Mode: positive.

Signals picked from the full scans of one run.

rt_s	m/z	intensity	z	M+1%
1070	224.995	3.1e1	-	-
1071	370.835	3.5e1	-	-
1071	158.006	2.4e1	-	-
1071	163.991	2.0e1	-	-
1071	217.866	1.6e1	-	-
1071	155.980	2.2e1	-	-
1071	195.995	2.1e1	-	-
1071	291.867	1.9e1	-	-
1072	130.011	1.5e1	-	-
1072	110.520	2.4e1	-	-
1073	420.788	3.1e1	-	-
1073	458.744	2.9e1	-	-
1073	180.996	1.2e1	-	-
1073	139.466	1.1e1	-	-
1073	212.887	1.6e1	-	-
1073	229.864	1.2e1	-	-
1073	365.792	9.1e0	-	-
1073	462.732	9.0e0	-	-
1074	109.025	1.8e1	-	-
1074	471.760	1.3e1	-	-
1075	425.786	1.9e1	-	-
1075	187.954	1.2e1	-	-
1075	475.733	1.1e1	-	-
1075	448.733	7.1e0	-	-
1075	449.798	1.5e1	-	-
1075	217.858	1.2e1	-	-
1075	566.709	9.7e0	-	-
1076	110.522	3.6e1	-	-
1076	301.890	2.9e1	-	-
1076	138.998	2.2e1	-	-
1076	148.473	1.6e1	-	-
1077	125.971	2.7e1	-	-
1077	261.876	8.1e0	-	-
1077	488.681	4.1e0	-	-
1077	126.965	3.0e1	-	-
1077	153.009	2.1e1	-	-
1077	109.022	2.0e1	-	-
1077	136.464	1.6e1	-	-
1077	225.893	9.1e0	-	-
1077	100.018	8.1e0	-	-
1078	144.982	2.6e1	-	-
1078	151.954	1.7e1	-	-
1078	145.981	1.4e1	-	-
1078	358.816	1.3e1	-	-
1079	512.827	3.4e1	-	-
1079	140.962	2.6e1	-	-
1079	185.919	1.6e1	-	-
1079	125.471	1.3e1	-	-
1079	176.977	1.1e1	-	-
1079	218.863	1.0e1	-	-
1079	195.993	7.1e0	-	-
1079	110.975	5.1e0	-	-
1079	108.966	1.1e1	-	-
1079	122.962	6.1e0	-	-
1080	299.910	3.1e1	-	-
1080	223.988	1.6e1	-	-
1080	112.518	8.1e0	-	-
1080	306.897	6.1e0	-	-
1081	244.876	2.4e1	-	-
1081	288.895	1.8e1	-	-
1081	276.897	3.2e1	-	-
1081	183.990	2.8e1	-	-
1081	137.986	2.0e1	-	-
1081	451.791	1.3e1	-	-
1081	242.888	1.1e1	-	-
1082	201.006	2.5e1	-	-
1082	509.717	2.1e1	-	-
1082	131.977	2.0e1	-	-
1082	404.813	1.5e1	-	-
1082	598.647	1.4e1	-	-
1082	554.728	7.1e0	-	-
1082	332.881	7.1e0	-	-
1082	206.938	4.1e0	-	-
1082	480.724	3.4e1	1	48
1082	151.948	1.2e1	-	-
1082	103.965	6.1e0	-	-
1083	105.957	8.0e0	-	-
1083	184.989	2.4e1	-	-
1084	165.987	9.1e0	-	-
1084	200.422	5.1e0	-	-
1084	158.005	1.1e1	-	-
1085	509.731	2.6e1	-	-
1085	334.779	1.0e1	-	-
1085	208.421	4.1e0	-	-
1085	129.959	1.9e1	-	-
1085	687.583	4.1e0	-	-
1086	109.962	5.1e0	-	-
1086	512.825	2.2e1	-	-
1087	149.954	1.8e1	-	-
1087	201.013	1.6e1	-	-
1087	124.957	1.0e1	-	-
1087	364.793	1.1e1	-	-
1087	109.024	9.1e0	-	-
1087	392.803	4.1e0	-	-
1088	171.999	2.4e1	-	-
1088	291.871	1.3e1	-	-
1088	117.938	2.6e1	-	-
1089	480.723	3.1e1	-	-
1089	145.932	2.7e1	-	-
1089	100.511	1.9e1	-	-
1089	262.864	1.4e1	-	-
1089	185.918	1.0e1	-	-
1089	236.947	8.1e0	-	-
1089	170.982	4.1e0	-	-
1089	276.900	2.9e1	-	-
1089	144.982	1.4e1	-	-
1089	217.866	9.4e0	-	-
1089	151.952	7.7e0	-	-
1089	253.913	3.0e0	-	-
1090	117.963	1.1e1	-	-
1090	111.522	7.1e0	-	-
1090	313.856	7.1e0	-	-
1090	510.724	1.0e1	-	-
1090	185.991	8.1e0	-	-
1091	115.970	3.3e1	-	-
1091	247.868	1.5e1	-	-
1091	299.909	1.2e1	-	-
1091	297.887	8.1e0	-	-
1091	176.968	4.1e0	-	-
1091	242.893	1.1e1	-	-
1092	481.716	1.4e1	-	-
1092	265.885	6.4e0	-	-
1092	180.990	6.1e0	-	-
1092	148.981	5.1e0	-	-
1092	467.800	3.0e0	-	-
1093	193.927	9.1e0	-	-
1093	361.810	9.1e0	-	-
1093	125.970	8.1e0	-	-
1093	110.526	6.1e0	-	-
1094	305.902	1.7e1	-	-
1094	140.957	1.6e1	-	-
1094	131.977	1.1e1	-	-
1094	102.014	6.1e0	-	-
1094	449.725	2.0e0	-	-
1094	149.957	1.4e1	-	-
1095	241.883	2.1e1	-	-
1095	512.824	1.2e1	-	-
1095	112.023	1.0e1	-	-
1095	556.736	5.1e0	-	-
1095	165.451	4.7e0	-	-
1095	137.966	1.3e1	-	-
1095	100.936	8.8e0	-	-
1096	105.961	5.1e0	-	-
1096	101.963	3.0e0	-	-
1097	112.962	2.0e1	-	-
1097	118.951	1.2e1	-	-
1097	108.963	8.1e0	-	-
1097	144.985	7.3e0	-	-
1097	420.780	6.2e0	-	-
1097	107.949	5.5e0	-	-
1098	304.894	1.8e1	-	-
1099	111.967	2.5e1	-	-
1099	101.009	4.1e0	-	-
1099	129.953	5.1e0	-	-
1100	259.886	2.4e1	-	-
1100	163.942	1.5e1	-	-
1100	133.934	4.1e0	-	-
1101	153.962	7.3e0	-	-
1101	623.661	3.0e0	-	-
1102	115.971	2.4e1	-	-
1102	481.728	5.1e0	-	-
1102	158.008	9.1e0	-	-
1102	264.863	6.1e0	-	-
1103	117.937	2.4e1	-	-
1103	135.945	1.3e1	-	-
1103	176.980	6.1e0	-	-
1104	111.975	2.7e1	-	-
1104	318.788	6.9e0	-	-
1104	157.972	5.1e0	-	-
1105	126.958	9.1e0	-	-
1105	137.964	1.0e1	-	-
1107	159.971	3.3e1	-	-
1107	471.800	4.1e0	-	-
1107	105.967	3.0e0	-	-
1107	107.952	1.1e1	-	-
1107	113.904	3.0e0	-	-
1108	117.937	2.0e1	-	-
1108	112.957	1.5e1	-	-
1108	135.949	1.1e1	-	-
1108	131.933	5.6e0	-	-
1108	140.962	1.0e1	-	-
1109	287.886	1.6e1	-	-
1109	102.011	4.1e0	-	-
1110	146.939	1.6e1	-	-
1111	184.986	1.0e1	-	-
1112	135.944	1.7e1	-	-
1112	107.958	1.3e1	-	-
1112	195.914	6.1e0	-	-
1112	155.973	3.0e0	-	-
1112	115.971	1.4e1	-	-
1112	102.008	2.0e0	-	-
1113	137.969	6.1e0	-	-
1114	111.019	8.1e0	-	-
1114	145.931	3.2e1	-	-
1115	318.787	4.1e0	-	-
1115	482.735	3.0e0	-	-
1116	141.000	9.1e0	-	-
1117	114.970	2.0e1	-	-
1118	124.957	4.5e0	-	-
1118	101.045	2.0e0	-	-
1118	263.871	1.6e1	-	-
1118	187.959	5.1e0	-	-
1119	107.953	1.3e1	-	-
1119	115.968	9.1e0	-	-
1119	471.803	6.1e0	-	-
1119	155.969	3.0e0	-	-
1120	100.935	1.0e1	-	-
1120	248.863	4.5e0	-	-
1120	303.881	8.1e0	-	-
1121	139.021	5.1e0	-	-
1122	263.872	1.9e1	-	-
1122	105.953	5.1e0	-	-
1123	139.966	3.0e1	-	-
1123	146.938	2.0e1	-	-
1124	304.896	7.1e0	-	-
1124	261.844	2.0e0	-	-
1125	241.888	1.2e1	-	-
1126	135.945	2.3e1	-	-
1126	185.983	5.1e0	-	-
1127	126.975	5.9e0	-	-
1127	129.954	5.1e0	-	-
1128	103.967	4.1e0	-	-
1128	142.963	2.8e1	-	-
1128	146.938	2.3e1	-	-
1129	421.832	3.0e0	-	-
1131	246.866	1.9e1	-	-
1131	111.978	8.1e0	-	-
1132	130.969	3.5e1	-	-
1132	111.974	8.6e0	-	-
1133	149.955	7.1e0	-	-
1133	109.977	2.0e0	-	-
1134	262.862	9.1e0	-	-
1135	100.929	7.1e0	-	-
1135	154.958	5.1e0	-	-
1136	146.940	2.4e1	-	-
1137	107.953	2.4e1	-	-
1137	111.968	1.2e1	-	-
1137	408.795	1.4e1	-	-
1138	235.880	9.1e0	-	-
1138	195.921	9.7e0	-	-
1138	157.038	2.0e0	-	-
1139	135.948	2.8e1	-	-
1139	195.916	5.1e0	-	-
1139	139.964	2.3e1	-	-
1139	246.865	1.3e1	-	-
1139	115.965	6.1e0	-	-
1139	111.027	5.1e0	-	-
1140	154.970	1.0e1	-	-
1140	186.959	3.5e1	-	-
1140	208.941	2.0e0	-	-
1141	142.962	2.9e1	-	-
1141	100.940	1.1e1	-	-
1142	159.970	1.8e1	-	-
1142	117.941	3.1e1	-	-
1142	146.943	2.3e1	-	-
1142	137.963	5.1e0	-	-
1143	241.890	1.6e1	-	-
1143	218.867	5.1e0	-	-
1143	136.953	5.1e0	-	-
1143	163.942	2.1e1	-	-
1143	300.892	4.1e0	-	-
1144	246.867	1.2e1	-	-
1144	158.002	5.5e0	-	-
1147	184.992	8.1e0	-	-
1147	102.096	5.1e0	-	-
1148	116.950	4.1e0	-	-
1148	155.972	2.0e0	-	-
1149	153.946	4.1e0	-	-
1149	471.802	2.0e0	-	-
1150	101.968	5.1e0	-	-
1150	102.090	5.1e0	-	-
1151	118.942	3.2e1	-	-
1151	143.960	3.0e1	-	-
1151	105.937	4.1e0	-	-
1151	131.929	3.0e0	-	-
1152	130.968	3.5e1	-	-
1152	138.983	3.0e0	-	-
1153	149.028	4.1e0	-	-
1153	107.954	1.7e1	-	-
1153	106.998	6.1e0	-	-
1154	135.948	3.4e1	-	-
1154	303.887	7.1e0	-	-
1155	280.880	4.1e0	-	-
1155	130.970	3.5e1	-	-
1155	142.957	1.4e1	-	-
1156	115.966	5.6e0	-	-
1156	114.982	7.9e0	-	-
1157	408.787	9.2e0	-	-
1157	100.934	1.5e1	-	-
1157	191.956	3.0e0	-	-
1158	195.918	8.1e0	-	-
1158	143.960	2.9e1	-	-
1159	186.958	3.2e1	-	-
1159	102.089	7.1e0	-	-
1159	139.029	6.1e0	-	-
1159	118.949	2.9e1	-	-
1159	303.903	9.1e0	-	-
1159	182.964	6.1e0	-	-
1160	179.059	3.0e0	-	-
1160	297.086	3.0e0	-	-
1160	117.936	2.8e1	-	-
1160	130.967	2.6e1	-	-
1160	156.966	6.1e0	-	-
1162	102.092	5.2e0	-	-
1162	126.953	3.0e0	-	-
1163	133.953	4.1e0	-	-
1163	102.017	4.1e0	-	-
1164	146.946	1.7e1	-	-
1164	139.967	1.6e1	-	-
1164	137.960	4.1e0	-	-
1165	100.930	1.1e1	-	-
